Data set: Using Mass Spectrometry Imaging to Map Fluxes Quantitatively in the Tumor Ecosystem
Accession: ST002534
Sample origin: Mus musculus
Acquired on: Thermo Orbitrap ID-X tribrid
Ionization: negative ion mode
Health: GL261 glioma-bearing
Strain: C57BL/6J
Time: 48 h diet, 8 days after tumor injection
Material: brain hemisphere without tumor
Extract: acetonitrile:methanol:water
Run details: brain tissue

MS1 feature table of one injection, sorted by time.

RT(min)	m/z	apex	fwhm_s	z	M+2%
11.97	82.030	2.0e3	82	-	-
11.97	84.009	1.6e3	25	-	-
12.00	99.020	4.2e3	163	-	-
12.00	99.926	3.8e3	18	-	-
12.00	179.056	2.6e3	12	-	-
12.00	94.001	1.9e3	35	-	-
12.03	95.980	8.2e3	39	-	-
12.03	176.961	7.6e3	27	-	-
12.03	632.779	2.0e3	25	-	-
12.03	748.777	1.8e3	29	-	-
12.03	155.002	1.7e3	51	-	-
12.03	109.041	1.5e3	78	-	-
12.07	350.914	7.1e3	60	-	-
12.07	96.977	6.6e3	57	-	-
12.07	85.030	4.7e3	37	-	-
12.07	102.056	4.2e3	35	-	-
12.07	124.040	2.8e3	37	-	-
12.07	127.897	2.1e3	70	-	-
12.07	143.108	2.0e3	120	-	-
12.10	75.962	4.6e3	21	-	-
12.10	115.040	2.1e3	68	-	-
12.10	78.957	1.9e3	23	-	-
12.10	235.954	1.9e3	35	-	-
12.13	394.872	2.4e3	33	-	-
12.13	160.949	2.1e3	105	-	-
12.13	111.020	1.9e3	82	-	-
12.13	726.794	1.8e3	55	-	-
12.13	105.044	1.8e3	35	-	-
12.13	94.998	1.5e3	31	-	-
12.13	559.856	1.5e3	47	-	-
12.13	101.061	1.5e3	31	-	-
12.16	101.024	1.9e4	357	-	-
12.16	105.936	1.1e4	51	-	-
12.16	166.054	7.7e3	45	-	-
12.16	87.009	6.0e3	64	-	-
12.16	102.056	4.9e3	10	-	-
12.16	96.970	4.8e3	45	-	-
12.16	594.794	4.4e3	33	-	-
12.16	75.009	3.9e3	12	-	-
12.16	91.040	3.9e3	29	-	-
12.16	121.041	3.9e3	232	-	-
12.16	724.831	3.8e3	37	-	-
12.16	125.899	3.5e3	37	-	-
12.16	77.970	2.4e3	23	-	-
12.16	96.985	1.7e3	16	-	-
12.20	123.902	1.5e4	84	-	-
12.20	100.986	8.6e3	51	-	-
12.20	414.859	8.5e3	177	-	-
12.20	88.040	7.6e3	29	-	-
12.20	570.848	7.3e3	148	-	-
12.20	125.900	5.7e3	29	-	-
12.20	549.849	3.7e3	100	-	-
12.20	116.035	2.3e3	39	-	-
12.20	87.003	2.3e3	18	-	-
12.20	102.020	1.9e3	45	-	-
12.20	410.850	1.6e3	72	-	-
12.26	93.019	5.8e3	49	-	-
12.29	83.025	6.7e3	35	-	-
12.29	93.000	6.2e3	12	-	-
12.29	111.009	1.6e3	56	-	-
12.33	127.015	1.6e3	18	-	-
12.36	117.929	3.7e3	18	-	-
12.36	111.020	1.8e3	16	-	-
12.42	94.980	2.6e4	23	-	-
12.42	89.024	1.8e4	29	-	-
12.52	80.965	2.6e3	31	-	-
12.52	82.030	2.1e3	60	-	-
12.52	93.035	1.6e3	43	-	-
12.56	388.868	3.0e3	29	-	-
12.56	227.202	2.5e3	46	-	-
12.56	171.139	1.8e3	58	-	-
12.56	86.025	1.6e3	84	-	-
12.59	173.495	8.2e3	17	-	-
12.62	283.264	1.2e4	48	1	-
12.62	90.971	1.2e4	25	-	-
12.62	96.977	5.8e3	10	-	-
12.62	230.914	5.4e3	126	-	-
12.62	256.237	4.0e3	262	-	-
12.62	135.045	2.6e3	186	-	-
12.62	96.009	2.3e3	98	-	-
12.62	129.019	2.0e3	98	-	-
12.62	412.848	1.7e3	11	-	-
12.62	157.087	1.4e3	68	-	-
12.65	86.975	1.8e4	118	-	-
12.65	166.054	7.2e3	48	-	-
12.65	178.051	5.6e3	52	-	-
12.65	91.040	4.9e3	33	-	-
12.65	148.040	4.3e3	70	-	-
12.65	130.087	4.0e3	60	-	-
12.65	372.890	3.8e3	205	-	-
12.65	162.982	3.0e3	60	-	-
12.65	549.850	2.7e3	31	-	-
12.65	131.998	2.5e3	42	-	-
12.65	113.024	2.3e3	37	-	-
12.65	410.850	2.0e3	19	-	-
12.65	199.170	2.0e3	61	-	-
12.65	216.922	1.6e3	41	-	-
12.65	410.858	1.5e3	93	-	-
12.68	128.035	1.3e4	10	-	-
12.68	293.176	9.7e3	138	1	-
12.68	100.986	8.6e3	15	-	-
12.68	176.961	8.5e3	19	-	-
12.68	96.960	2.8e3	41	-	-
12.68	202.079	2.5e3	44	-	-
12.68	116.072	2.3e3	143	-	-
12.68	110.025	2.0e3	80	-	-
12.71	237.125	4.8e3	89	-	-
12.71	117.019	2.6e3	85	-	-
12.71	253.217	2.1e3	50	-	-
12.71	114.936	1.7e3	35	-	-
12.71	216.934	1.6e3	13	-	-
12.75	96.977	4.8e3	19	-	-
12.78	374.879	7.7e3	82	-	-
12.78	85.030	4.1e3	61	-	-
12.78	75.009	3.7e3	56	-	-
12.78	396.861	2.9e3	37	-	-
12.78	142.051	2.5e3	72	-	-
12.78	171.139	1.5e3	25	-	-
12.81	176.961	7.2e3	8	-	-
12.81	436.841	3.7e3	35	-	-
12.84	103.039	2.6e4	10	-	-
12.84	127.015	1.8e3	117	-	-
12.87	194.905	1.1e4	8	-	-
12.87	144.975	8.7e3	35	-	-
12.87	157.949	4.7e3	15	-	-
12.87	274.916	3.5e3	179	-	-
12.91	216.925	2.2e4	48	-	-
12.91	234.936	1.7e4	72	-	-
12.91	89.024	1.6e4	30	-	-
12.91	128.035	1.3e4	15	-	-
12.91	104.043	1.3e4	12	-	-
12.91	126.905	1.3e4	40	-	-
12.91	112.052	1.2e4	38	-	-
12.91	274.882	9.7e3	8	-	-
12.91	95.980	7.6e3	31	-	-
12.91	83.025	6.9e3	12	-	-
12.91	166.957	5.8e3	8	-	-
12.91	133.014	4.8e3	12	-	-
12.91	117.929	4.4e3	10	-	-
12.91	96.970	3.9e3	46	-	-
12.91	154.947	3.7e3	12	-	-
12.91	129.056	2.6e3	127	-	-
12.94	394.885	1.8e4	31	-	-
12.94	176.961	6.6e3	13	-	-
12.94	256.906	5.9e3	210	-	-
12.94	592.830	4.3e3	12	-	-
12.94	278.887	2.9e3	25	-	-
12.97	416.867	1.7e4	10	-	-
12.97	162.958	6.4e3	19	-	-
12.97	91.040	4.1e3	65	-	-
12.97	494.843	2.5e3	8	-	-
12.97	614.812	2.1e3	13	-	-
13.00	122.967	1.1e4	8	-	-
13.00	438.848	7.4e3	10	-	-
13.00	83.025	6.6e3	60	-	-
13.00	460.831	4.9e3	8	-	-
13.00	75.962	3.9e3	51	-	-
13.00	80.965	2.5e3	19	-	-
13.03	128.035	1.1e4	21	-	-
13.03	196.936	1.0e4	23	-	-
13.03	123.902	8.7e3	42	-	-
13.03	92.022	8.6e3	29	-	-
13.03	93.019	5.1e3	13	-	-
13.03	178.051	4.8e3	58	-	-
13.03	388.858	4.6e3	8	-	-
13.03	130.087	3.5e3	46	-	-
13.07	430.849	1.3e4	26	-	-
13.07	373.867	1.2e4	22	-	-
13.07	426.849	9.3e3	13	-	-
13.07	470.842	8.1e3	24	-	-
13.07	99.006	7.3e3	10	-	-
13.07	536.814	7.1e3	22	-	-
13.07	84.991	6.9e3	8	-	-
13.07	340.881	6.8e3	24	-	-
13.07	399.849	5.7e3	8	-	-
13.07	96.988	5.4e3	8	-	-
13.07	346.867	4.9e3	10	-	-
13.07	452.831	4.5e3	8	-	-
13.07	419.845	2.8e3	8	-	-
13.07	558.794	2.8e3	10	-	-
13.07	472.828	2.7e3	6	-	-
13.07	287.900	2.5e3	22	-	-
13.10	140.978	1.4e4	8	-	-
13.10	393.863	9.6e3	20	-	-
13.10	479.831	5.8e3	11	-	-
13.10	521.822	4.3e3	13	-	-
13.10	446.846	3.7e3	22	-	-
13.13	182.989	1.0e4	8	-	-
13.13	256.918	5.4e3	40	-	-
13.13	585.796	2.6e3	17	-	-
13.13	256.960	2.6e3	40	-	-
13.16	228.928	2.8e4	17	-	-
13.16	190.955	2.5e4	7	-	-
13.16	94.980	1.5e4	7	-	-
13.16	163.994	1.1e4	7	-	-
13.16	168.973	6.4e3	9	-	-
13.19	84.991	3.0e4	7	-	-
13.19	104.043	1.0e4	28	-	-
13.19	171.960	7.0e3	7	-	-
13.19	479.833	4.8e3	15	-	-
